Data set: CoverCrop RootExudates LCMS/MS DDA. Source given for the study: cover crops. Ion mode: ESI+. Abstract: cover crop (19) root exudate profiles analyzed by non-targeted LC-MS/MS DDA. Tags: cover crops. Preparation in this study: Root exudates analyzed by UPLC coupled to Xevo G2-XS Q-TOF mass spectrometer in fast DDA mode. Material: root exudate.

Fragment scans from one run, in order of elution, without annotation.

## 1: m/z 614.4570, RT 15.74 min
- 125.0240 <47>
- 133.0848 <91>
- 133.0934 <45>
- 178.1132 <47>
- 231.1898 <85>
- 235.0016 <100>
- 265.1658 <45>
- 319.0734 <62>
- 357.0850 <75>
- 358.0872 <70>
- 371.2403 <43>
- 373.0768 <62>
- 376.1133 <53>
- 402.9894 <51>
- 415.2623 <57>
- 418.0383 <53>
- 573.5939 <53>
- 579.4049 <47>

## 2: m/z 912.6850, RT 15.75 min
- 200.1511 <22>
- 214.1314 <25>
- 233.1721 <23>
- 260.2178 <29>
- 495.8515 <22>
- 684.4509 <100>
- 709.4597 <24>
- 769.5895 <28>
- 835.4738 <33>

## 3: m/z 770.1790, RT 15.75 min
- 97.0641 <4>
- 236.8901 <3>
- 457.8813 <7>
- 536.4134 <4>
- 630.9442 <9>
- 668.4647 <10>
- 684.8820 <2>
- 699.4659 <3>
- 737.4833 <5>
- 761.5789 <2>
- 765.4114 <3>
- 770.1879 <100>

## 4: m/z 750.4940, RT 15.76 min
- 138.0926 <39>
- 173.1465 <39>
- 187.1565 <35>
- 317.2842 <47>
- 369.3693 <39>
- 449.9602 <35>
- 482.5597 <49>
- 486.9894 <51>
- 577.1408 <43>
- 635.0613 <49>
- 667.5653 <100>
- 704.4639 <37>
- 705.3813 <45>

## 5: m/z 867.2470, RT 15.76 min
- 259.0617 <6>
- 266.1791 <6>
- 365.1348 <11>
- 532.0732 <8>
- 569.3663 <13>
- 584.2614 <7>
- 586.0755 <8>
- 588.5710 <8>
- 589.5720 <19>
- 617.7125 <10>
- 783.4571 <8>
- 786.9709 <8>
- 804.5843 <6>
- 821.7214 <6>
- 867.2432 <100>

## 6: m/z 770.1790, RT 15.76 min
- 198.1864 <3>
- 333.2891 <3>
- 434.3774 <9>
- 469.0085 <2>
- 535.4847 <2>
- 608.4156 <3>
- 671.6373 <2>
- 719.6805 <2>
- 755.0218 <3>
- 770.1852 <100>

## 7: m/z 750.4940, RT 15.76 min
- 197.9227 <45>
- 259.1411 <50>
- 326.2122 <52>
- 345.2052 <92>
- 516.3792 <45>
- 655.3627 <55>
- 694.4494 <45>
- 706.4670 <45>
- 733.7747 <100>

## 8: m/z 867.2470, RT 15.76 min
- 99.0818 <5>
- 588.5569 <13>
- 589.5460 <6>
- 670.4368 <6>
- 834.9957 <7>
- 867.2511 <100>

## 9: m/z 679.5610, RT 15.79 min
- 126.9713 <60>
- 200.0399 <100>
- 392.3827 <60>
- 422.2665 <63>
- 424.7752 <67>
- 425.9407 <70>
- 481.3160 <80>
- 535.0019 <60>

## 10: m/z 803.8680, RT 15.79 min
- 173.1303 <23>
- 289.2393 <29>
- 367.2219 <24>
- 512.2496 <22>
- 522.1819 <32>
- 553.2678 <24>
- 563.0721 <26>
- 591.3724 <24>
- 684.5767 <26>
- 745.4934 <57>
- 803.8568 <100>

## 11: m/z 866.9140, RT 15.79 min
- 287.1238 <15>
- 588.5446 <19>
- 588.5759 <8>
- 644.9123 <10>
- 646.0641 <19>
- 688.6997 <19>
- 821.6905 <13>
- 832.6049 <9>
- 838.4668 <8>
- 838.7985 <8>
- 866.9252 <100>

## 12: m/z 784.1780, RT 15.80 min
- 233.1783 <14>
- 277.0968 <15>
- 339.8852 <19>
- 378.0309 <18>
- 432.8288 <22>
- 588.5561 <14>
- 644.0142 <45>
- 750.5380 <27>
- 773.6148 <14>
- 784.1890 <100>
